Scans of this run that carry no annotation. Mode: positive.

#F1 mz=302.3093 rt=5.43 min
101.958 5
106.045 5
123.116 7
136.118 5
151.115 5
183.098 5
187.144 5
191.177 5
193.203 5
251.195 5
254.287 13
266.284 18
267.286 14
269.211 27
271.838 5
284.294 100
285.298 40
302.305 44

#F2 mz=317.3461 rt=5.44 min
105.034 21
111.120 10
119.084 11
123.076 6
147.113 11
149.059 100
150.063 18
155.106 7
163.150 10
165.056 7
235.247 7
252.234 6
253.253 9
263.240 11
271.168 9
281.250 9
299.253 12
315.199 6

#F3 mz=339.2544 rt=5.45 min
106.053 8
111.116 6
115.053 4
141.962 4
143.099 5
213.085 5
219.136 5
219.213 5
229.116 5
250.089 5
255.094 5
265.137 5
293.140 5
295.230 5
304.230 5
337.104 100
337.203 8
339.252 22

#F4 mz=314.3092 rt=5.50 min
105.031 8
107.086 4
109.098 5
133.101 4
149.060 30
149.133 13
153.132 5
161.123 5
171.124 5
231.211 10
249.220 16
266.288 11
277.214 7
279.228 8
279.276 5
295.231 6
296.295 100
297.298 14

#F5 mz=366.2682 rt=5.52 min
95.051 3
105.073 3
136.079 3
158.082 6
212.906 3
229.198 3
263.240 3
275.202 3
293.215 3
304.224 4
311.258 5
323.155 4
325.142 4
341.134 4
348.252 17
349.259 7
363.214 3
366.264 100

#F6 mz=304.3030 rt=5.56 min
91.056 13
105.002 4
111.045 4
121.101 5
124.120 4
128.869 5
156.083 4
158.062 4
181.149 4
199.181 4
203.089 4
212.237 15
213.255 4
227.011 5
243.081 6
269.194 5
301.680 4
304.300 100

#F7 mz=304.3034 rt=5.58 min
91.056 7
152.044 8
166.077 8
183.135 7
212.231 6
266.187 7
269.211 7
274.117 8
284.298 5
285.274 6
289.174 6
289.216 7
304.299 100

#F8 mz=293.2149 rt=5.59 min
95.082 6
100.082 9
109.101 6
117.997 6
135.084 6
137.097 11
147.079 10
151.112 66
152.112 10
159.123 6
177.128 21
178.125 6
187.114 10
223.132 6
275.199 21
279.210 7
291.193 7
293.212 100

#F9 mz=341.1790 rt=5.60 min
105.069 17
115.052 10
116.059 10
130.073 10
133.063 14
135.079 15
147.080 13
163.077 16
165.158 10
173.096 19
184.059 10
191.106 100
192.112 23
203.143 10
234.105 11
293.214 15
325.143 18
326.243 14

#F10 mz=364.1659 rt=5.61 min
97.959 17
106.049 21
107.091 20
133.100 22
136.083 23
149.972 20
178.133 21
184.121 17
189.121 17
197.119 17
234.150 17
247.124 17
251.245 19
301.173 17
311.237 19
327.268 29
362.234 29
364.161 100

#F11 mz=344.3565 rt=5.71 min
105.035 8
106.050 12
107.053 13
120.095 7
137.133 7
139.112 7
163.074 21
164.078 7
167.108 9
188.888 8
225.128 8
243.053 7
253.126 7
284.142 7
314.688 8
341.346 7
342.357 19
344.352 100

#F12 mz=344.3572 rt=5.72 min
105.030 9
106.049 5
145.032 6
163.074 15
173.040 5
209.129 6
219.204 6
223.136 5
224.210 6
229.158 5
256.172 5
267.167 5
287.149 5
296.291 6
297.146 5
341.356 5
342.356 10
344.352 100

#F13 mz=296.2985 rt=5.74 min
109.102 51
117.092 88
128.991 54
136.125 59
141.002 56
170.126 51
187.174 56
195.136 51
212.031 54
217.192 51
223.133 61
238.226 59
241.200 51
257.247 100
261.134 51
269.085 51
273.139 54
276.205 51

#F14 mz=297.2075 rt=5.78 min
97.097 5
123.112 8
131.106 5
149.136 9
151.109 8
153.126 10
181.160 8
195.173 8
201.021 5
219.210 15
237.222 17
255.233 8
257.244 14
275.254 7
277.217 7
294.694 5
295.223 48
297.203 100

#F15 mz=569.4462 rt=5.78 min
125.096 5
131.002 5
133.099 6
147.079 6
177.113 6
277.208 5
293.209 17
294.213 8
295.223 100
296.228 18
297.204 91
298.207 29
313.208 6
349.233 6
350.978 6
436.240 10
537.346 9
551.313 6

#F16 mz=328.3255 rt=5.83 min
96.089 5
117.054 5
124.120 6
139.103 5
159.113 5
169.098 6
181.160 5
188.170 5
217.154 6
227.883 5
280.299 6
285.280 14
286.281 8
292.303 5
293.286 9
309.783 5
310.310 100
311.315 22

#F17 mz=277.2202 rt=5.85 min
95.086 8
105.069 10
121.101 8
122.105 9
135.079 9
135.118 19
136.122 8
149.133 12
159.117 10
163.113 8
167.110 8
177.126 11
181.123 20
195.136 27
221.150 9
235.167 8
259.202 9
277.217 100

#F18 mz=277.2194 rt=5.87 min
93.071 9
109.101 16
121.101 12
135.117 12
137.132 17
147.117 9
161.133 11
163.145 10
165.128 10
175.148 12
177.125 10
181.120 14
195.137 15
235.165 11
237.193 9
259.203 11
261.215 9
277.216 100

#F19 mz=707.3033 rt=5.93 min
165.081 8
184.072 7
199.111 7
201.063 7
206.127 8
219.019 7
248.053 7
275.172 7
289.144 8
293.208 7
364.944 8
365.137 100
366.139 40
367.141 13
368.139 8
410.343 7
410.710 7
629.648 10

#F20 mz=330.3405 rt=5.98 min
102.055 6
115.074 7
120.066 11
121.101 6
139.080 6
149.060 19
149.094 8
169.189 9
173.129 7
199.122 7
220.229 7
253.214 10
270.296 7
282.311 10
291.190 9
312.325 100
313.331 25
330.336 89

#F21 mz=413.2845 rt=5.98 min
95.086 4
109.107 3
121.038 5
127.083 3
139.048 5
153.093 4
161.131 3
168.097 5
176.119 3
199.089 3
217.193 10
260.175 4
280.234 4
354.272 3
369.175 3
395.268 14
396.271 8
413.281 100

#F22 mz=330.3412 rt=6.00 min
102.054 10
106.045 6
111.117 6
120.066 23
120.088 6
121.063 9
149.060 42
167.083 6
170.194 6
247.205 6
253.215 10
268.298 12
273.019 7
282.319 6
312.326 100
313.330 19
314.334 8
328.313 9

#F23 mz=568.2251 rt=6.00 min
105.034 37
106.034 10
121.104 9
133.000 9
149.059 100
150.065 17
193.085 41
194.085 11
209.155 17
243.159 11
341.103 53
342.102 24
501.062 9
521.375 9
552.510 9
565.330 13
565.364 13
566.382 9

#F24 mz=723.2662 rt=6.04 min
163.073 4
216.086 3
221.047 3
295.230 3
350.758 3
365.134 6
379.148 5
379.188 3
381.111 100
382.112 28
383.111 10
384.112 4
420.746 3
427.111 4
431.139 3
513.682 3
721.453 4

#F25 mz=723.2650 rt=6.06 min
93.067 4
99.042 5
135.122 5
179.094 5
231.124 5
325.179 5
365.132 9
377.225 6
381.108 100
382.113 41
383.115 11
387.246 5
391.058 5
399.127 5
427.103 16
550.269 5
721.413 7
721.470 5

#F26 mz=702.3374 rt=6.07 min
105.034 11
163.076 47
164.079 4
343.154 21
344.157 6
365.136 100

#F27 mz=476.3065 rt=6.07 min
107.050 16
119.071 7
119.090 8
135.080 28
173.094 10
174.096 7
191.106 100
192.110 25
253.147 12
267.131 10
309.205 45
310.215 9
323.171 11
324.170 8
326.163 15
341.169 11
369.209 8
459.284 8

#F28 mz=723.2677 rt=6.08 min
124.086 9
227.133 10
291.195 7
333.098 7
365.137 12
365.205 7
379.152 10
381.111 100
382.112 47
383.103 12
427.105 10
492.250 7
496.281 8
550.703 7
590.026 9
691.646 7
720.298 7
721.468 12

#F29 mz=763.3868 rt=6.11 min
146.983 4
163.069 3
221.053 6
236.997 3
321.146 10
362.127 4
365.135 16
419.072 3
419.178 4
421.231 100
422.236 28
423.243 4
435.089 5

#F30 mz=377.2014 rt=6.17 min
109.101 5
123.116 5
139.110 5
141.094 6
153.136 6
181.125 5
187.024 6
194.168 5
215.175 5
250.093 6
273.150 5
280.237 6
297.240 100
298.243 19
319.236 5
366.217 6
375.355 5
375.382 5

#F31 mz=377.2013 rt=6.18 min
112.089 7
148.079 5
151.094 6
172.027 6
207.112 6
217.081 5
283.177 5
287.196 5
297.240 100
298.243 23
301.124 5
315.143 5
353.182 8
361.220 7
361.303 6
368.210 7
374.362 8
377.201 5

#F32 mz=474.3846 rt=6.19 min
103.055 52
110.111 50
111.079 48
156.098 56
225.160 70
227.175 44
236.149 100
242.155 52
253.250 56
259.155 44
265.181 44
287.189 48
313.278 46
337.127 48
393.157 72
395.312 44
411.169 98
456.359 50

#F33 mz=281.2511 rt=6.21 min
95.084 43
97.066 51
105.073 39
119.083 39
135.117 100
147.122 38
149.025 49
149.135 41
151.101 36
165.125 36
181.200 36
199.036 39
211.172 41
219.209 71
240.228 41
244.223 64
245.223 82
263.238 71

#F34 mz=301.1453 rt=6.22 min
105.075 8
109.107 7
113.061 12
119.088 7
121.042 8
135.120 7
175.147 7
219.211 8
239.130 11
239.242 12
245.083 20
245.223 11
250.140 7
275.152 13
285.242 12
293.164 9
299.319 7
301.142 100

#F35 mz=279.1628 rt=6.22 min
93.034 4
105.071 4
119.085 7
121.030 13
121.104 7
148.110 5
149.024 100
150.025 21
159.118 7
161.134 5
167.033 6
177.160 4
198.139 5
257.138 7
263.247 4
275.150 5
277.210 12
279.164 6

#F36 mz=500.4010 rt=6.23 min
171.113 70
175.149 76
213.011 57
213.153 65
217.142 62
236.150 100
237.150 70
244.179 59
275.156 95
276.149 62
291.108 65
291.226 62
335.669 68
451.207 65
457.319 92
458.271 59
460.712 62
497.356 89

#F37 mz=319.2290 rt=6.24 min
111.118 3
123.114 2
135.118 2
148.117 2
162.140 3
175.107 2
183.175 2
186.152 2
192.179 2
257.138 3
273.229 2
279.057 3
279.147 2
285.238 2
297.129 2
301.202 2
317.210 11
319.225 100

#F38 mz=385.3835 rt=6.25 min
105.004 4
111.116 5
134.105 4
135.041 4
153.090 4
159.980 5
183.105 5
195.174 4
203.064 4
212.147 4
233.105 5
267.180 5
311.163 4
313.226 10
324.325 100
325.330 42
326.333 9
385.380 69

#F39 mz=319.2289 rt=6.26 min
95.084 27
109.099 27
151.067 25
165.133 27
171.108 29
191.004 28
207.041 33
208.124 23
221.154 28
223.047 28
225.040 27
227.022 28
260.018 29
281.058 39
293.170 25
299.062 100
303.240 24
317.207 43

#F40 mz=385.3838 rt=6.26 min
97.103 4
127.143 5
141.957 4
211.109 4
215.178 4
248.128 5
261.220 4
275.152 4
285.187 7
324.326 100
325.328 21
326.338 6
331.265 4
345.221 4
347.144 4
353.272 8
383.206 4
385.381 85

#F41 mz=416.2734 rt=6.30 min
107.073 5
133.086 5
139.110 5
141.115 5
151.097 15
177.057 5
221.151 5
232.180 5
257.243 8
267.170 5
319.284 100
320.288 27
336.308 7
349.177 6
360.294 6
362.294 5
414.214 5
414.246 5

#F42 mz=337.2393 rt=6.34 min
110.098 70
131.090 78
149.012 70
151.095 70
167.024 78
167.062 85
182.084 78
189.129 85
195.121 100
197.099 78
207.099 70
263.224 74
280.111 74
291.148 81
329.209 81
331.218 81
334.720 85
335.227 89

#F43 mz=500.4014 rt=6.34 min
123.078 10
139.131 9
149.138 10
152.088 9
193.081 9
280.171 9
286.180 9
295.223 9
299.189 9
315.150 11
344.184 9
354.177 9
423.319 16
438.186 11
482.386 11
485.332 9
498.347 13
500.394 100

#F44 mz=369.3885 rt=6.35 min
109.102 1
133.110 2
146.975 1
159.083 2
181.120 1
187.149 2
227.130 1
268.257 1
280.114 1
285.144 1
287.277 1
317.299 2
324.324 11
325.326 6
327.170 3
333.145 2
367.135 2
369.384 100

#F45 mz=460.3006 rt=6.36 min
111.079 4
119.085 4
133.084 4
135.081 4
135.108 4
177.115 5
195.120 17
253.186 4
257.251 7
271.133 4
294.189 4
294.216 4
363.309 100
364.311 29
380.328 9
441.379 4
457.284 4
458.258 4

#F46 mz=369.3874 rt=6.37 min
119.092 2
121.108 2
226.023 1
227.086 1
227.131 3
232.856 1
238.140 1
259.249 1
262.131 1
276.212 1
281.263 1
297.105 1
324.325 15
325.326 3
351.150 1
354.199 1
367.136 2
369.384 100

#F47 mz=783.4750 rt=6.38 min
131.060 9
136.118 6
205.001 6
211.094 7
275.185 7
285.198 7
287.151 8
287.177 8
303.191 7
317.179 8
331.203 7
407.277 14
481.214 7
487.228 100
488.230 13
489.238 11
603.558 7
783.475 9

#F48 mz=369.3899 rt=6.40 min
123.120 15
132.098 21
139.108 18
147.076 16
177.142 17
180.046 21
185.042 17
189.124 17
201.167 16
220.182 15
227.128 34
296.261 15
322.230 18
324.326 100
325.332 21
326.235 28
347.241 17
348.179 18

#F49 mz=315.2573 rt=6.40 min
97.065 9
107.087 11
109.102 21
111.081 9
121.101 55
123.117 25
135.117 31
149.059 14
149.133 15
205.195 100
206.198 16
223.205 81
224.208 17
241.217 10
242.217 9
279.232 13
297.241 60
298.245 15

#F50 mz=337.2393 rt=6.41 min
112.030 3
139.143 3
142.937 3
149.132 3
167.031 3
193.081 6
198.055 3
267.151 3
279.197 3
279.286 3
286.250 3
294.240 3
295.227 3
303.247 3
315.190 3
322.245 3
334.726 3
337.236 100

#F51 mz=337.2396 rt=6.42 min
87.056 7
124.963 7
135.120 7
179.004 6
193.084 14
206.158 6
239.240 8
261.217 4
289.165 7
329.198 7
334.729 6
335.182 8
335.224 10
337.235 100

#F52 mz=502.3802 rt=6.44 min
133.088 11
165.089 7
177.109 8
207.052 6
215.085 7
239.148 16
271.151 10
294.117 6
359.206 28
360.208 9
407.337 100
408.341 14
424.362 45
464.810 6
485.349 38
486.353 19
487.346 9
502.376 41

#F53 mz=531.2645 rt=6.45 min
95.086 24
134.094 27
136.037 25
176.143 24
239.148 24
265.133 27
275.195 24
295.165 25
370.247 27
370.292 27
379.724 27
386.245 26
452.393 38
482.358 29
493.309 30
495.320 25
528.322 32
529.356 100

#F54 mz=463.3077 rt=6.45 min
99.042 6
100.054 8
119.051 6
119.083 7
123.120 11
133.089 7
135.044 7
156.073 7
157.098 7
205.160 8
223.143 6
253.224 7
305.175 10
318.168 7
363.305 10
433.214 9
445.292 12
463.303 100

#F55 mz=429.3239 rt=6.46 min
105.073 3
119.086 4
155.094 4
175.150 3
205.157 3
229.191 3
235.210 4
287.173 4
298.182 5
311.157 3
323.259 3
324.326 5
325.339 4
327.268 3
329.202 3
369.302 3
427.266 4
429.318 100

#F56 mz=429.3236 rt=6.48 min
105.073 34
112.989 38
123.120 43
124.089 40
171.082 34
179.176 51
208.127 51
257.195 37
272.173 35
298.276 54
313.233 35
314.229 35
322.225 69
322.723 37
324.329 100
369.307 46
387.219 46
419.275 37

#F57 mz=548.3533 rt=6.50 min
133.087 6
177.119 9
283.175 7
322.226 7
325.233 5
343.222 4
451.363 93
452.369 29
453.372 7
467.340 5
468.389 100
469.394 21
470.396 11
473.345 20
508.321 4
529.365 9
545.348 8
546.337 4

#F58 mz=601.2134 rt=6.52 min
151.121 14
153.097 12
161.138 12
177.995 14
189.110 13
233.078 12
267.175 16
283.154 16
285.252 13
299.203 17
322.230 19
325.237 23
392.274 12
473.346 88
474.349 100
475.354 15
517.364 27
518.376 43

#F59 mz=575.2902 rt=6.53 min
142.939 5
163.079 2
177.111 3
195.061 4
239.094 2
245.162 2
271.164 6
280.113 2
325.234 8
326.235 3
328.204 2
407.279 2
455.339 6
471.329 3
495.325 3
495.385 4
496.419 2
575.285 100

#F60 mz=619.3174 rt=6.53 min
142.940 5
195.060 3
239.085 5
243.119 6
265.103 7
287.142 3
309.132 6
317.209 3
319.223 11
320.232 5
321.238 7
322.246 4
499.360 21
500.363 5
515.354 7
539.361 3
617.355 3
619.310 100

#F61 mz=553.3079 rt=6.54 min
95.086 7
105.072 8
135.118 17
136.083 7
151.109 6
177.110 10
217.154 6
221.154 6
254.225 6
265.176 15
280.111 11
283.164 9
334.184 7
473.344 100
474.346 27
475.354 9
521.356 9
551.355 15

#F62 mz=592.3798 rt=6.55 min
133.087 5
161.058 6
163.001 5
219.083 6
251.172 5
295.692 5
301.271 8
302.279 5
321.243 5
327.197 6
495.391 49
496.391 15
512.416 100
513.420 44
514.411 7
517.372 32
590.368 5
590.421 6

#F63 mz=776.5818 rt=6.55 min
131.049 5
154.098 5
186.068 5
209.077 5
235.113 5
272.002 5
282.248 6
293.181 5
315.807 5
321.129 5
327.203 5
333.251 5
463.298 5
474.197 5
529.341 5
759.546 11
773.569 5
776.574 100

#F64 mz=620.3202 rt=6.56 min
142.937 6
151.035 11
214.974 7
239.083 21
240.100 9
243.125 10
265.102 8
283.109 10
287.135 8
309.125 7
363.253 9
369.199 6
427.301 8
455.332 11
499.360 33
500.369 10
539.414 11
620.313 100

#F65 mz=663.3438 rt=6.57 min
151.035 3
177.110 3
195.058 4
221.071 3
239.089 7
283.112 4
319.218 2
543.386 15
544.383 4
559.381 4
561.399 2
562.394 4
563.403 2
564.399 4
581.380 2
659.506 3
661.387 2
663.335 100

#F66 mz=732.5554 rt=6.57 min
125.096 8
133.086 6
141.115 5
167.180 6
203.140 7
265.165 7
293.164 7
293.218 6
344.080 6
401.319 6
467.265 7
582.335 6
663.328 7
715.511 19
716.527 11
717.517 10
729.460 9
732.546 100

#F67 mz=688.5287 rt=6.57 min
133.087 12
177.111 10
309.189 7
327.207 6
351.112 6
389.348 6
398.251 6
503.306 8
561.404 19
605.430 6
606.418 10
619.320 7
671.491 34
672.514 7
673.506 8
685.450 6
685.494 6
688.522 100

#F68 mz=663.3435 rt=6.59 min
133.085 2
142.939 3
257.250 2
287.145 2
321.239 3
365.145 3
543.386 19
544.392 7
545.396 2
561.405 3
562.404 3
563.401 5
564.407 2
583.441 4
659.507 6
660.526 3
661.443 2
663.339 100

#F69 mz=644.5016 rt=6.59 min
109.066 5
127.146 5
133.086 11
171.118 5
177.114 6
221.138 7
301.278 6
317.183 5
460.278 5
561.397 82
562.400 64
563.403 13
583.424 5
627.465 54
628.475 14
629.475 5
641.404 6
644.495 100

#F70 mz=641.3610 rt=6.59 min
133.088 14
161.131 4
177.111 8
221.139 4
257.250 7
283.264 4
295.189 4
308.033 4
315.291 4
315.326 4
445.390 4
459.277 4
558.451 4
561.398 100
562.401 33
563.394 4
597.460 4
627.470 21

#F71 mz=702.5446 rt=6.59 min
375.245 7
587.419 4
605.425 100
606.428 34
607.426 5
621.391 6
685.513 4
702.535 31

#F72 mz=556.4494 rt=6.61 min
131.072 11
133.087 24
177.113 25
221.133 11
257.247 16
301.275 20
327.208 9
328.211 8
350.275 10
371.229 24
435.327 9
451.358 11
496.374 10
507.353 9
538.386 10
539.413 100
540.416 42
541.414 13

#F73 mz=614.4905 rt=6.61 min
115.111 9
117.090 9
139.077 9
141.110 9
177.113 9
221.146 16
231.204 19
245.103 9
282.151 9
289.247 9
317.207 12
319.225 12
415.257 9
465.410 9
597.460 53
598.463 22
599.473 11
614.481 100

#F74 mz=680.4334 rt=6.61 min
117.090 4
184.024 4
239.053 4
309.182 5
349.218 5
351.250 100
352.252 28
362.294 5
485.362 6
561.359 4
583.433 14
584.446 4
600.467 51
601.474 29
602.475 7
605.432 11
677.439 6
680.434 7

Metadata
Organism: Homo sapiens
Instrument: maXis
Material: skin swab
Dataset: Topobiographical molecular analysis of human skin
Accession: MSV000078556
